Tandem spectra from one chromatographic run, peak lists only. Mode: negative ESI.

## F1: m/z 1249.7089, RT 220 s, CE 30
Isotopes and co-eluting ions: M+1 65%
70.042; 10.7 | 87.007; 66.2 | 221.228; 13.4 | 251.062; 9.9 | 290.088; 61.3 | 304.224; 11.7 | 304.256; 29.4 | 312.071; 58.3 | 322.186; 12.0 | 407.185; 13.8 | 710.893; 12.2 | 992.953; 11.4 | 1167.699; 43.3 | 1189.687; 100.0

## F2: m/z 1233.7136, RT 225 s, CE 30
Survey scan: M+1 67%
71.012; 9.4 | 87.007; 80.1 | 142.049; 10.3 | 168.026; 12.5 | 169.011; 12.7 | 290.088; 76.9 | 304.229; 25.6 | 304.266; 17.3 | 312.070; 100.0 | 358.722; 10.5 | 691.224; 9.3 | 708.546; 9.5 | 710.851; 11.8 | 764.603; 9.2 | 1151.708; 61.1 | 1173.684; 84.5

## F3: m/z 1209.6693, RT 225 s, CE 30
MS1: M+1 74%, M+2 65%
87.007; 65.6 | 158.132; 9.7 | 290.089; 100.0 | 304.248; 61.6 | 412.709; 10.0 | 646.216; 9.0 | 713.681; 14.9 | 875.249; 11.5 | 910.745; 9.4 | 925.950; 9.9 | 1151.700; 72.9

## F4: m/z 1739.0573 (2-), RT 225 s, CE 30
75.947; 4.5 | 79.875; 6.0 | 87.008; 58.3 | 89.374; 4.7 | 101.023; 6.8 | 120.958; 5.7 | 126.055; 7.2 | 149.009; 5.8 | 178.044; 6.1 | 178.248; 5.8 | 195.421; 4.4 | 212.329; 4.5 | 268.607; 4.9 | 290.088; 100.0 | 304.232; 12.9 | 710.560; 6.6 | 710.678; 7.2 | 1124.551; 5.7 | 1151.703; 37.1 | 1152.705; 32.4 | 1804.451; 6.2

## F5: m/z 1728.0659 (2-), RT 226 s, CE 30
82.722; 6.6 | 84.768; 5.7 | 87.007; 59.7 | 124.364; 5.2 | 126.055; 9.7 | 142.050; 6.5 | 164.683; 5.2 | 226.819; 5.3 | 251.118; 5.3 | 290.089; 100.0 | 304.240; 25.5 | 710.676; 7.7 | 1151.703; 46.8 | 1152.704; 29.9 | 1153.702; 12.1 | 1178.866; 5.9 | 1517.663; 6.1 | 1543.631; 7.4

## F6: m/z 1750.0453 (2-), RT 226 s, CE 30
79.832; 14.4 | 87.008; 83.6 | 110.440; 15.9 | 123.723; 14.6 | 129.318; 16.7 | 169.389; 15.6 | 169.830; 15.2 | 290.088; 100.0 | 304.258; 61.1 | 1151.706; 83.5 | 2199.906; 22.4 | 2621.630; 18.0 | 3302.210; 20.3

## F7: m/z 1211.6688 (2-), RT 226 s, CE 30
72.651; 15.0 | 72.743; 14.6 | 87.007; 56.6 | 115.956; 13.3 | 124.669; 12.5 | 137.200; 12.8 | 151.392; 15.9 | 158.185; 14.8 | 210.698; 14.3 | 290.089; 100.0 | 304.219; 24.0 | 304.264; 70.2 | 490.886; 18.1 | 697.818; 16.8 | 713.821; 17.5 | 848.293; 15.7 | 1151.696; 26.3 | 1153.708; 25.3 | 1196.213; 16.4 | 1211.653; 26.6 | 1701.747; 15.1 | 1934.779; 16.5

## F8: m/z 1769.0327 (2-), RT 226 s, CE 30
87.007; 70.8 | 176.340; 15.0 | 192.888; 14.8 | 274.693; 14.3 | 290.089; 100.0 | 304.259; 97.1 | 1151.698; 18.2 | 2509.490; 17.3

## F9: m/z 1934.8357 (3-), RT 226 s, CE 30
87.008; 80.5 | 115.479; 18.8 | 290.090; 77.3 | 304.246; 100.0 | 446.951; 21.4 | 710.677; 26.0 | 872.029; 23.5 | 998.324; 28.3 | 1002.282; 28.2 | 1151.706; 30.5 | 1152.688; 30.6 | 1716.544; 20.7

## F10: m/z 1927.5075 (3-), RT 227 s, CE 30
71.021; 24.2 | 73.485; 23.8 | 81.184; 23.2 | 87.008; 37.4 | 90.811; 21.5 | 100.049; 23.3 | 132.815; 31.6 | 147.793; 21.5 | 185.699; 21.5 | 214.897; 26.8 | 234.398; 22.3 | 259.770; 22.9 | 290.088; 95.9 | 292.383; 25.8 | 304.221; 40.4 | 304.257; 100.0 | 329.096; 26.6 | 704.572; 26.0 | 710.664; 31.2 | 1151.704; 55.6 | 4097.597; 32.6 | 5644.875; 29.4

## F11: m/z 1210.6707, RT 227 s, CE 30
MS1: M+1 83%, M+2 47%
87.007; 66.0 | 282.707; 16.1 | 290.088; 100.0 | 304.252; 70.1 | 672.345; 15.3 | 1051.500; 15.7 | 1151.713; 16.9 | 1152.702; 98.4

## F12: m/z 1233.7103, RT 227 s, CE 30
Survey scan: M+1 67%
71.013; 4.6 | 77.913; 3.7 | 83.012; 7.6 | 87.008; 82.1 | 100.039; 4.8 | 101.023; 3.9 | 113.023; 7.7 | 115.003; 5.5 | 115.125; 4.3 | 126.055; 6.6 | 136.984; 5.3 | 142.050; 3.9 | 153.017; 4.7 | 154.050; 5.5 | 168.027; 6.8 | 169.012; 16.7 | 170.044; 3.8 | 210.038; 28.7 | 290.088; 85.3 | 294.061; 8.5 | 304.236; 14.1 | 312.070; 100.0 | 495.354; 3.8 | 534.141; 4.9 | 700.185; 5.0 | 710.387; 4.1 | 1151.705; 66.2 | 1173.690; 71.7

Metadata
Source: Homo sapiens
MS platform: Thermo Q Exactive HF hybrid Orbitrap
Study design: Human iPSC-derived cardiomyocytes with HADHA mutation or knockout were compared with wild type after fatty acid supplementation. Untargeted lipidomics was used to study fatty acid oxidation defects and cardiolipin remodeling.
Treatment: fatty acid supplementation
Time: 12 days
Material: iPSC-derived cardiomyocytes
Method: reversed phase C18, negative mode
Genotype: HADHA mutant
Mass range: highmz
Data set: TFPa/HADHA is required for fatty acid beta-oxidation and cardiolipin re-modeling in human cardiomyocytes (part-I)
